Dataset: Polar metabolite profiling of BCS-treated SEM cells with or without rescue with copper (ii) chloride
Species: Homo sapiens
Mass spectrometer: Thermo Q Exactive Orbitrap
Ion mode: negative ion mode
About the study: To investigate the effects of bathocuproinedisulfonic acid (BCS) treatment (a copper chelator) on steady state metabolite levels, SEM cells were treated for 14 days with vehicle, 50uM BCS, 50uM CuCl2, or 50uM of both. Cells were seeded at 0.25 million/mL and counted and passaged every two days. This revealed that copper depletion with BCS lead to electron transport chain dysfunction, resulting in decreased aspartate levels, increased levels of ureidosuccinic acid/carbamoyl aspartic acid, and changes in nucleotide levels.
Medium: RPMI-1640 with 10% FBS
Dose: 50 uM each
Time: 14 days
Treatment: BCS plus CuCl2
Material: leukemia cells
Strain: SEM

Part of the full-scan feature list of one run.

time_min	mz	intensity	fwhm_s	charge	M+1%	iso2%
13.85	386.009	1.4e5	15	-	-	-
13.85	209.009	1.0e5	15	-	-	-
13.88	364.014	1.1e5	15	-	-	-
13.90	342.045	2.0e6	11	1	13	3
13.90	110.025	6.4e5	11	-	-	-
13.90	216.052	6.1e5	11	1	9	-
13.90	364.027	5.5e5	12	-	-	-
13.90	196.062	2.1e5	11	-	-	-
13.90	146.046	1.7e5	15	-	-	-
13.90	419.988	1.7e5	9	1	26	-
13.90	380.000	1.2e5	9	-	-	-
13.90	294.994	1.1e5	13	-	-	-
13.90	707.082	1.1e5	11	-	-	-
13.90	440.010	1.0e5	8	-	-	-
13.92	663.116	5.7e5	8	1	25	10
13.92	424.036	4.7e5	9	1	24	-
13.92	502.013	4.3e5	9	1	23	10
13.92	284.041	2.9e5	11	1	14	-
13.92	685.100	2.7e5	9	1	25	-
13.92	358.019	2.1e5	12	-	-	-
13.92	641.135	1.4e5	8	1	35	-
13.92	501.017	1.1e5	9	-	-	-
13.92	159.528	5.6e5	12	-	-	-
13.92	172.062	2.2e5	11	-	-	-
13.92	423.040	1.4e5	9	-	-	-
13.94	320.024	1.2e5	12	-	-	-
13.98	157.014	2.3e5	11	-	-	-
13.98	361.042	1.1e5	20	-	-	-
14.00	240.999	1.0e5	14	-	-	-
14.05	153.113	3.1e5	20	-	-	-
14.10	259.010	2.1e5	15	-	-	-
14.13	166.054	6.5e5	30	-	-	-
14.36	272.883	8.8e5	56	-	-	-
14.36	195.906	4.3e5	61	-	-	-
14.36	192.912	1.7e5	56	-	-	-
14.36	350.861	1.6e5	60	1	26	-
14.36	196.903	1.2e5	58	-	-	-
14.38	273.883	2.0e5	55	-	-	-
14.41	116.929	1.5e6	58	-	-	-
14.41	301.051	1.0e5	23	-	-	-
